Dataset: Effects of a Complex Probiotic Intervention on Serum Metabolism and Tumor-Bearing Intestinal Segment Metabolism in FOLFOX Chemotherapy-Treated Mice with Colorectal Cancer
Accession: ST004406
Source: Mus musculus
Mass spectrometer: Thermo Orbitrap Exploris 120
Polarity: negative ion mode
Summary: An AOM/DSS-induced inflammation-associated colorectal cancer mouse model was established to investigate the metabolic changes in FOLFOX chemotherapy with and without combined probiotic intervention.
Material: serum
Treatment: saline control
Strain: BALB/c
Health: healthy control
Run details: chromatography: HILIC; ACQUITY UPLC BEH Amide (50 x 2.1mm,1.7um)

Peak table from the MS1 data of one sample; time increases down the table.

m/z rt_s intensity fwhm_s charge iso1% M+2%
593.271 63 1.7e5 15 - - -
331.102 63 1.1e5 3 - - -
310.113 63 1.1e5 7 - - -
934.598 63 1.0e5 9 - - -
127.051 63 9.8e4 9 - - -
239.059 63 9.4e4 9 - - -
254.062 63 9.2e4 10 - - -
898.585 63 9.2e4 6 - - -
112.999 63 9.0e4 9 - - -
514.282 63 8.7e4 13 - - -
380.173 63 8.6e4 9 - - -
232.924 63 8.4e4 4 - - -
387.121 63 8.2e4 3 - - -
217.002 64 1.5e6 15 1 8 -
242.069 64 7.2e5 5 - - -
201.025 64 3.5e5 17 - - -
313.237 64 3.2e5 10 - - -
147.066 64 2.1e5 11 - - -
162.939 64 1.9e5 9 - - -
143.991 64 1.7e5 9 - - -
245.043 64 1.6e5 7 - - -
116.071 64 1.1e5 17 - - -
541.263 64 1.0e5 7 - - -
259.042 64 1.0e5 7 - - -
376.183 64 7.7e4 5 - - -
182.049 64 7.6e4 4 - - -
289.043 64 7.1e4 4 - - -
255.239 64 6.2e4 6 - - -
240.035 64 1.4e6 26 - - -
156.990 64 1.4e6 12 - - -
168.033 64 1.0e6 6 - - -
99.008 64 8.4e5 7 - - -
137.035 64 1.8e5 5 - - -
193.050 64 1.6e5 6 - - -
109.040 64 1.5e5 17 - - -
870.618 64 1.4e5 13 - - -
162.055 64 1.2e5 11 - - -
199.058 64 1.1e5 9 - - -
914.549 64 9.4e4 9 - - -
481.311 64 9.2e4 10 - - -
95.025 64 7.2e4 6 - - -
173.071 64 7.2e4 5 - - -
146.965 65 1.2e6 11 - - -
327.092 65 6.0e5 5 - - -
229.143 65 3.9e5 14 - - -
253.071 65 1.9e5 5 - - -
354.118 65 1.6e5 7 - - -
114.936 65 1.3e5 5 - - -
250.967 65 1.3e5 5 - - -
195.050 65 1.2e5 6 - - -
167.034 65 1.0e5 5 - - -
341.268 65 9.9e4 11 - - -
253.018 65 9.9e4 3 - - -
179.037 65 9.3e4 7 - - -
365.266 65 8.8e4 9 - - -
164.056 65 7.9e4 5 - - -
870.676 65 7.8e4 8 - - -
487.267 65 7.8e4 3 - - -
762.582 65 6.9e4 4 - - -
265.146 65 6.7e4 3 - - -
527.321 66 1.2e6 5 1 24 -
555.316 66 1.1e6 5 1 27 -
405.284 66 4.4e5 5 - - -
459.271 66 3.5e5 4 - - -
865.640 66 2.9e5 7 1 44 -
431.300 66 2.4e5 5 - - -
478.292 66 2.3e5 13 - - -
433.315 66 2.2e5 5 - - -
429.284 66 2.1e5 5 - - -
239.076 66 1.7e5 7 - - -
475.246 66 1.6e5 4 - - -
541.336 66 1.4e5 4 - - -
641.088 66 1.4e5 25 - - -
863.625 66 1.4e5 4 1 52 -
223.019 66 1.3e5 7 - - -
191.001 66 1.2e5 11 - - -
251.058 66 1.1e5 5 - - -
892.608 66 1.1e5 8 - - -
873.699 66 9.8e4 9 - - -
134.047 66 9.7e4 4 - - -
473.256 66 9.6e4 5 - - -
236.077 66 9.1e4 8 - - -
203.128 66 9.0e4 4 - - -
79.957 66 8.3e4 10 - - -
299.097 66 1.2e6 5 1 10 -
212.040 66 3.0e5 6 - - -
163.060 66 3.0e5 5 - - -
511.253 66 1.9e5 5 - - -
144.967 66 1.6e5 3 - - -
539.248 66 1.5e5 6 - - -
867.655 66 1.2e5 7 - - -
72.017 66 1.1e5 7 - - -
143.034 66 9.2e4 15 - - -
106.041 66 7.5e4 8 - - -
325.064 67 7.5e5 3 - - -
331.077 67 5.9e5 3 - - -
116.972 67 4.5e5 4 - - -
424.196 67 3.8e5 6 1 20 -
125.900 67 2.5e5 9 - - -
341.038 67 2.5e5 3 - - -
